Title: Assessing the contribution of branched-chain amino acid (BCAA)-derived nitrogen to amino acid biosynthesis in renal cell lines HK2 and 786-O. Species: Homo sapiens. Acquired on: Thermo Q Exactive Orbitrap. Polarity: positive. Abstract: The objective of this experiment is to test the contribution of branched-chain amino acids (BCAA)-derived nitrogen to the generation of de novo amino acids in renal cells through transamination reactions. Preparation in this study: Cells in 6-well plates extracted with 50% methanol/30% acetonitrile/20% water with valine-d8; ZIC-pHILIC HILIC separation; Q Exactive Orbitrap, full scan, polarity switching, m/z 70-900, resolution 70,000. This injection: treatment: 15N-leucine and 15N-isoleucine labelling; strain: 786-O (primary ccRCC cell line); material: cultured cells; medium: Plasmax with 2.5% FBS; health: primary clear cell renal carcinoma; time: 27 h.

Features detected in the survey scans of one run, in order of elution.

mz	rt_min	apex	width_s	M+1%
251.185	12.47	4.4e5	120	-
264.071	12.47	3.3e5	12	-
260.196	12.47	3.1e5	12	-
161.164	12.47	2.9e5	11	-
127.104	12.49	1.4e6	20	-
220.210	12.51	1.5e6	14	-
127.082	12.51	1.4e6	9	-
135.101	12.51	1.2e6	88	-
220.164	12.51	3.4e5	16	-
300.191	12.51	3.2e5	17	-
220.111	12.51	3.1e5	15	-
98.096	12.53	2.1e6	6	-
127.141	12.53	1.6e6	16	-
76.075	12.53	1.0e6	15	-
220.187	12.53	8.3e5	14	-
101.599	12.53	3.5e5	9	-
240.924	12.55	3.8e5	12	-
123.124	12.57	3.1e6	6	-
111.103	12.57	6.1e5	9	-
174.154	12.57	4.6e5	10	-
258.662	12.57	4.2e5	9	-
156.113	12.57	2.5e5	15	-
221.199	12.59	3.4e6	14	7
98.096	12.59	2.4e6	9	-
131.118	12.59	2.1e6	19	-
154.152	12.59	1.0e6	15	-
127.139	12.61	2.4e6	10	-
127.113	12.61	1.4e6	16	-
127.142	12.61	7.7e5	10	-
109.597	12.63	2.8e6	7	-
127.116	12.63	2.7e6	19	-
277.102	12.63	1.3e6	19	-
153.647	12.63	1.1e6	14	-
244.238	12.65	2.7e6	16	-
183.185	12.65	2.2e6	15	18
127.130	12.65	2.0e6	14	-
127.133	12.65	1.4e6	15	-
159.628	12.65	4.7e5	8	-
220.181	12.65	3.7e5	17	-
133.133	12.65	3.6e5	11	-
316.284	12.68	5.8e5	8	-
427.094	12.68	3.6e5	8	-
123.124	12.70	3.4e6	11	-
706.935	12.70	1.6e6	8	-
272.196	12.70	8.4e5	20	-
193.154	12.70	8.2e5	48	-
127.100	12.70	6.6e5	15	-
143.136	12.70	6.0e5	11	-
129.138	12.70	5.7e5	21	-
258.109	12.70	4.8e5	8	-
127.093	12.70	3.9e5	20	-
217.118	12.72	1.2e6	19	-
184.119	12.72	4.1e5	11	-
260.073	12.72	4.1e5	14	-
161.084	12.72	4.0e5	16	-
245.241	12.72	4.0e5	10	-
127.152	12.72	3.4e5	17	-
138.127	12.72	3.3e5	9	-
618.820	12.74	1.9e6	15	47
618.570	12.74	1.6e6	6	87
707.220	12.74	1.5e6	14	-
101.071	12.74	1.3e6	247	-
173.128	12.74	1.2e6	143	-
128.128	12.74	1.1e6	8	-
139.139	12.74	1.1e6	5	-
172.180	12.74	1.1e6	29	-
88.075	12.74	1.0e6	110	-
617.821	12.74	9.7e5	21	84
100.075	12.74	8.0e5	19	-
200.164	12.74	5.3e5	13	-
110.098	12.74	5.1e5	8	-
130.110	12.74	3.9e5	8	-
123.630	12.74	3.1e5	16	-
176.128	12.74	3.0e5	9	-
142.159	12.74	3.0e5	30	-
139.117	12.76	2.0e6	5	-
204.170	12.76	1.6e6	19	6
617.946	12.76	1.4e6	25	-
139.105	12.76	9.3e5	16	-
706.223	12.76	6.6e5	16	-
97.076	12.76	6.6e5	6	-
202.182	12.76	5.4e5	5	-
139.111	12.76	5.2e5	14	-
126.091	12.76	4.9e5	15	-
234.181	12.76	4.6e5	13	-
550.063	12.76	3.6e5	16	-
243.143	12.76	3.3e5	15	-
360.883	12.76	2.9e5	15	-
84.081	12.76	2.8e5	31	-
242.641	12.78	2.5e6	11	-
291.154	12.78	1.5e6	20	-
707.078	12.78	1.2e6	26	-
112.099	12.78	7.3e5	18	-
91.586	12.78	6.7e5	9	-
139.135	12.78	4.9e5	15	-
618.695	12.80	1.8e6	16	69
618.945	12.80	1.7e6	9	-
101.093	12.80	1.7e6	13	-
618.197	12.80	1.2e6	18	-
244.201	12.80	1.1e6	18	-
